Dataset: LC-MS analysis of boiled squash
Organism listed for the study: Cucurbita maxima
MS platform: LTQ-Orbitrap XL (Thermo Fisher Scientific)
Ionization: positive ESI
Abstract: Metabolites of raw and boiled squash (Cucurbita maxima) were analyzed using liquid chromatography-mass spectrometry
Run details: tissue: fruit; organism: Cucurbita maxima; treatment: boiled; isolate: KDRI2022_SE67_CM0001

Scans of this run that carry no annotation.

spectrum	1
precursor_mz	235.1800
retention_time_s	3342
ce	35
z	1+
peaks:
{86.074, 100}
{87.123, 5}
//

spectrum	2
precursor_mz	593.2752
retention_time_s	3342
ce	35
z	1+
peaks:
{533.332, 100}
{534.287, 34}
//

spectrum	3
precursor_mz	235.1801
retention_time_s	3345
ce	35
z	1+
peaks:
{86.007, 100}
{87.046, 5}
//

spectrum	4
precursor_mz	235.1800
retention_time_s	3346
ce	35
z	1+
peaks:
{86.017, 100}
{87.126, 5}
//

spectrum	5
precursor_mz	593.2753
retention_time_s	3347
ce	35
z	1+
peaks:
{533.280, 100}
{534.331, 32}
{531.329, 4}
//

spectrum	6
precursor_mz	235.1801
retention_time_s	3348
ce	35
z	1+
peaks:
{86.027, 100}
{87.135, 6}
//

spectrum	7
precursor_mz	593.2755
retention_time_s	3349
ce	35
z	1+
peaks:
{533.300, 100}
{534.334, 18}
//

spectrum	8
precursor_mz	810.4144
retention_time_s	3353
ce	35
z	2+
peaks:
{736.532, 100}
{679.801, 40}
{1164.509, 26}
{680.435, 19}
{787.890, 18}
{666.079, 17}
{722.456, 12}
{793.178, 10}
{1165.502, 10}
{1065.400, 10}
{1221.558, 10}
{801.685, 8}
{727.680, 7}
{788.539, 6}
//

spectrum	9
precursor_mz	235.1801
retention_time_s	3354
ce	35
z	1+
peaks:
{86.039, 100}
{87.077, 5}
//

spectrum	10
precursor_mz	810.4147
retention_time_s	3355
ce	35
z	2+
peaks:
{736.482, 100}
{679.754, 37}
{1164.440, 24}
{787.931, 19}
{680.374, 18}
{666.018, 16}
{722.333, 11}
{1221.528, 11}
{793.126, 11}
{1065.448, 10}
{1165.398, 7}
{801.649, 7}
{994.378, 5}
{723.037, 5}
//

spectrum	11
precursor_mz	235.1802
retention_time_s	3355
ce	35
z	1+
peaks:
{86.045, 100}
{87.109, 5}
//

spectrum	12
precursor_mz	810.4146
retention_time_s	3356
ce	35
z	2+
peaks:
{736.517, 100}
{680.012, 56}
{1164.513, 22}
{666.035, 20}
{787.862, 13}
{1065.504, 10}
{722.942, 9}
{722.297, 8}
{1165.483, 8}
{1221.657, 8}
{793.164, 7}
{801.765, 6}
{788.548, 5}
{727.729, 5}
//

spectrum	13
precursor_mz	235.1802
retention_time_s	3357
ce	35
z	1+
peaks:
{86.028, 100}
{87.078, 5}
//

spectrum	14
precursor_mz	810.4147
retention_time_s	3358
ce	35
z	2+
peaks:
{736.489, 100}
{679.934, 53}
{1164.552, 23}
{722.666, 16}
{788.052, 15}
{666.010, 12}
{1065.478, 10}
{1221.542, 10}
{1165.597, 8}
{994.452, 6}
{801.641, 5}
{727.994, 5}
{792.947, 5}
{1222.548, 5}
//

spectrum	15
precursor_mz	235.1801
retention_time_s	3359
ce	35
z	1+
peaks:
{86.045, 100}
{87.047, 5}
//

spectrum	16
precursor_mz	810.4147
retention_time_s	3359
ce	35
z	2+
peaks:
{736.472, 100}
{679.989, 64}
{1164.532, 25}
{788.116, 16}
{665.984, 16}
{722.401, 13}
{1065.440, 9}
{1221.578, 9}
{1165.591, 9}
{994.460, 6}
{793.357, 5}
{723.055, 5}
{801.715, 5}
{727.632, 5}
//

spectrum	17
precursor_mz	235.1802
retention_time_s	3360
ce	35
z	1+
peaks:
{86.042, 100}
{87.001, 4}
//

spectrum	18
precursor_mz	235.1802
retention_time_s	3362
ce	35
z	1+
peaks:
{86.023, 100}
{87.126, 5}
//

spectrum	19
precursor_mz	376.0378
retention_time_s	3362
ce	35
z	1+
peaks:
{307.978, 100}
{308.996, 7}
//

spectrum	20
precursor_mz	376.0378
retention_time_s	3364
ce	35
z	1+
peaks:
{307.953, 100}
{308.957, 6}
//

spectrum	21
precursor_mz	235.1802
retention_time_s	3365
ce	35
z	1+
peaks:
{86.003, 100}
{87.030, 5}
//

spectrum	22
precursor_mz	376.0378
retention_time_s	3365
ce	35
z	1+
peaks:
{307.936, 100}
{308.942, 7}
//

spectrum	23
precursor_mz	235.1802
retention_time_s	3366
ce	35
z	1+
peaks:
{86.040, 100}
{87.074, 5}
//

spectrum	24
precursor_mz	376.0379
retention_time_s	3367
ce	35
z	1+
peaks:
{307.979, 100}
{308.930, 6}
//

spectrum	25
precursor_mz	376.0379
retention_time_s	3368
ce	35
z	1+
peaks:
{307.941, 100}
{308.991, 8}
//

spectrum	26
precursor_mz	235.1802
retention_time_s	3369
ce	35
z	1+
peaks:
{86.029, 100}
{87.087, 6}
//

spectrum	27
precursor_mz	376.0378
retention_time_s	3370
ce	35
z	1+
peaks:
{307.945, 100}
{308.929, 6}
//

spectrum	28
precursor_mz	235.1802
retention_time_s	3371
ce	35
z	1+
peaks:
{86.040, 100}
{87.033, 5}
//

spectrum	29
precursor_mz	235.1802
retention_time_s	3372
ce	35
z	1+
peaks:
{86.064, 100}
{87.054, 4}
//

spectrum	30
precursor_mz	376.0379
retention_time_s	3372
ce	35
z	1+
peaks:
{308.013, 100}
{309.005, 5}
//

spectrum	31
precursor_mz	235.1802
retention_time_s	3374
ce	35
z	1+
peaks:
{86.045, 100}
{87.052, 5}
//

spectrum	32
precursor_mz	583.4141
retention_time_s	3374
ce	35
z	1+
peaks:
{565.386, 100}
{415.335, 27}
{525.379, 27}
{541.507, 24}
{507.356, 18}
{311.307, 18}
{391.361, 18}
{430.279, 17}
{483.488, 17}
{261.308, 17}
{397.283, 16}
{365.361, 16}
{209.196, 15}
{235.285, 14}
//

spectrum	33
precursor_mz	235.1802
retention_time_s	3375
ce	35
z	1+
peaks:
{86.015, 100}
{87.049, 5}
//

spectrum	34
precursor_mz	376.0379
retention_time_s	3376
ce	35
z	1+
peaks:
{307.974, 100}
{308.931, 9}
//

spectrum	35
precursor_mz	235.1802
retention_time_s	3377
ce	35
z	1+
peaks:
{86.050, 100}
{87.108, 5}
//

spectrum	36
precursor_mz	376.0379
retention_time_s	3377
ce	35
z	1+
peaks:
{308.016, 100}
{309.030, 7}
//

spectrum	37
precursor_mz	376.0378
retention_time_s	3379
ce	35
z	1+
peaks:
{307.976, 100}
{308.957, 5}
//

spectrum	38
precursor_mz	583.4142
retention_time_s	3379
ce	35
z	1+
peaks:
{565.387, 100}
{541.468, 27}
{415.339, 26}
{525.336, 21}
{391.361, 19}
{483.319, 18}
{261.196, 15}
{311.189, 15}
{507.440, 15}
{377.355, 14}
{397.332, 14}
{443.375, 14}
{429.301, 13}
{465.440, 13}
//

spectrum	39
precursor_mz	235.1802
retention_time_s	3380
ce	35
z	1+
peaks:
{86.049, 100}
{87.171, 5}
//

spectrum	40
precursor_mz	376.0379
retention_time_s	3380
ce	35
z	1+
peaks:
{307.941, 100}
{308.966, 7}
//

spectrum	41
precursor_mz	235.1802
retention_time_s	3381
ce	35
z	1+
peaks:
{86.042, 100}
{87.026, 5}
//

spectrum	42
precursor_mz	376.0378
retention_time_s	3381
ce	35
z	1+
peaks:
{307.990, 100}
{309.085, 7}
//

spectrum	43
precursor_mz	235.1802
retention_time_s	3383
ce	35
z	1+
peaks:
{86.042, 100}
{87.069, 6}
//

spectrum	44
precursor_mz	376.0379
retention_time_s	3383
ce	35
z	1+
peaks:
{307.979, 100}
{308.931, 7}
//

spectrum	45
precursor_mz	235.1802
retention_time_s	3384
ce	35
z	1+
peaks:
{86.061, 100}
{87.062, 5}
//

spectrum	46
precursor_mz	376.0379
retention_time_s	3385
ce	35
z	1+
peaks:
{307.967, 100}
{308.931, 7}
//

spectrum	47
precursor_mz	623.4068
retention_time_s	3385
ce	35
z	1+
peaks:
{565.400, 100}
{566.352, 33}
{531.373, 26}
{517.365, 20}
{459.327, 9}
{473.366, 9}
{532.440, 7}
{605.427, 7}
{518.346, 5}
//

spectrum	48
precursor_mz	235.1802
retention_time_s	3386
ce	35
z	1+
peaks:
{86.021, 100}
{87.066, 4}
//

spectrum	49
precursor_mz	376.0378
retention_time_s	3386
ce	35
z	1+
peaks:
{307.917, 100}
{308.971, 6}
//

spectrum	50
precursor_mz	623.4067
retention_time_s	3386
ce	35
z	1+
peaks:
{565.408, 100}
{566.389, 34}
{531.391, 24}
{517.361, 21}
{473.273, 10}
{459.283, 8}
{532.398, 7}
{605.329, 7}
{518.482, 5}
//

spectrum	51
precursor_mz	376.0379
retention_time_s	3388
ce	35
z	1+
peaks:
{307.938, 100}
{308.971, 7}
//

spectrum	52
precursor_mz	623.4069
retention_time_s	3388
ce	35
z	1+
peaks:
{565.378, 100}
{566.383, 39}
{531.386, 26}
{517.403, 22}
{473.370, 9}
{459.345, 9}
{605.413, 7}
{532.435, 7}
{518.418, 5}
//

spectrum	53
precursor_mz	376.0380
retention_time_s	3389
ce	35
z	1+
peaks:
{307.964, 100}
{308.973, 7}
//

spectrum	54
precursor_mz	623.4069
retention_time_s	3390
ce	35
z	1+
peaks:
{565.395, 100}
{531.364, 26}
{517.425, 19}
{473.468, 10}
{459.379, 8}
{605.461, 8}
{411.277, 5}
//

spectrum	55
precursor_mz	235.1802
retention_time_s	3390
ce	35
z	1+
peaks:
{86.054, 100}
{87.129, 6}
//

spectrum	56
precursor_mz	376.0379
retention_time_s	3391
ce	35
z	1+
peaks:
{307.987, 100}
{308.924, 8}
//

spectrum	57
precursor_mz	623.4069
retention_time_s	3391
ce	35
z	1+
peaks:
{565.398, 100}
{531.381, 22}
{517.385, 18}
{473.320, 9}
{459.375, 9}
{605.405, 7}
{411.261, 5}
//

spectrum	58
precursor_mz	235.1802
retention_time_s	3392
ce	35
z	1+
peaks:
{86.061, 100}
{87.131, 6}
//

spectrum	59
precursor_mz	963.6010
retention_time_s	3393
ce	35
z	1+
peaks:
{683.348, 100}
//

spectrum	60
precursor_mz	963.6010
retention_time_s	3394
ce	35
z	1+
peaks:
{683.373, 100}
//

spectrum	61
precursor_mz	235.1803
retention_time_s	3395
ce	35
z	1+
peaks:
{86.060, 100}
{87.118, 5}
//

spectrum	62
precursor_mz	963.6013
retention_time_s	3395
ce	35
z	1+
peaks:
{683.414, 100}
{684.390, 30}
//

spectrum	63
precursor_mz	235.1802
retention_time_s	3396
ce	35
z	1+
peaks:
{86.077, 100}
{87.044, 5}
//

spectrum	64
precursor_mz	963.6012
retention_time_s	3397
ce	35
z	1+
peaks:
{683.389, 100}
{684.420, 30}
//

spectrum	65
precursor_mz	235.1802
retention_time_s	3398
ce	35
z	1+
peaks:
{86.032, 100}
{87.053, 6}
//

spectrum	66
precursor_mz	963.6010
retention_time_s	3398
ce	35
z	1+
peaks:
{683.403, 100}
{684.390, 30}
//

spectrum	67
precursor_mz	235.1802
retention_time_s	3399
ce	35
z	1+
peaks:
{86.027, 100}
{87.098, 5}
//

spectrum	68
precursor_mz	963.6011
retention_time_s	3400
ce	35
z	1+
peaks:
{683.429, 100}
{684.355, 26}
//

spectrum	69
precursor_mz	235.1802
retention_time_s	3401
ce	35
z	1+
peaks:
{86.068, 100}
{87.055, 6}
//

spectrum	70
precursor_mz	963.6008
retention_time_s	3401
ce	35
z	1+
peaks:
{683.408, 100}
{684.415, 28}
//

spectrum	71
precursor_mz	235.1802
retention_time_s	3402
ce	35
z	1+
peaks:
{86.017, 100}
{87.009, 5}
//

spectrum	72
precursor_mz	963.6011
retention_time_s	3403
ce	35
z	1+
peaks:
{683.381, 100}
{684.363, 29}
//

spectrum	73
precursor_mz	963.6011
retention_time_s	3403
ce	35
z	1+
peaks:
{683.369, 100}
{684.421, 32}
//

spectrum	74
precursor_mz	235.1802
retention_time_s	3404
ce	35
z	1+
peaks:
{86.049, 100}
{87.018, 5}
//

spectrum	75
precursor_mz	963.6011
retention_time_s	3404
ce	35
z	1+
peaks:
{683.404, 100}
{684.429, 28}
//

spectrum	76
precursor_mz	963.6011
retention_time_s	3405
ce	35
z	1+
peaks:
{683.425, 100}
{684.358, 33}
//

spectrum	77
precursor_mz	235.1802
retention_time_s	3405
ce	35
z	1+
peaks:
{86.021, 100}
{87.072, 5}
//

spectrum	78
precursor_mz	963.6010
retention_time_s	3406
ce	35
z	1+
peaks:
{683.403, 100}
{684.422, 26}
//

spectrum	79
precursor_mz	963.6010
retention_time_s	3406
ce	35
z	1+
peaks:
{683.402, 100}
{684.433, 30}
//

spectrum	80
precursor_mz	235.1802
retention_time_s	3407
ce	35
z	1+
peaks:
{86.020, 100}
{87.070, 5}
//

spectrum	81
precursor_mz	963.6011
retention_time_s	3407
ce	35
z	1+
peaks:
{683.455, 100}
{684.402, 27}
//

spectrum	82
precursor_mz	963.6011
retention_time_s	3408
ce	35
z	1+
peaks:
{683.408, 100}
{684.411, 29}
//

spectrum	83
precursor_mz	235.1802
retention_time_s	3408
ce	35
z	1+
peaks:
{86.059, 100}
{87.042, 6}
//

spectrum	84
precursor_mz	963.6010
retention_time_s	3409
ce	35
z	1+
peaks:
{683.424, 100}
{684.406, 29}
//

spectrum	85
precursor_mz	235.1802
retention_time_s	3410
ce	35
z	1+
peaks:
{85.998, 100}
{87.102, 5}
//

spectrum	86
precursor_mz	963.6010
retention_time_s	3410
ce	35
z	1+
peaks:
{683.371, 100}
{684.400, 27}
//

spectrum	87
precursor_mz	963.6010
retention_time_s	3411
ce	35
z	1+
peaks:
{683.415, 100}
{684.401, 30}
//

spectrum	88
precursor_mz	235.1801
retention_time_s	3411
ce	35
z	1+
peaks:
{86.051, 100}
{87.120, 5}
//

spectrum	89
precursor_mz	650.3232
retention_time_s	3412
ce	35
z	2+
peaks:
{511.283, 100}
{512.048, 55}
{430.501, 7}
{344.225, 7}
//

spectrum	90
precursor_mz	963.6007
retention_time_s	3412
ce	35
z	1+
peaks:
{683.405, 100}
//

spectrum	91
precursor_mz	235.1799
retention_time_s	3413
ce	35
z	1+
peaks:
{86.038, 100}
{87.050, 5}
//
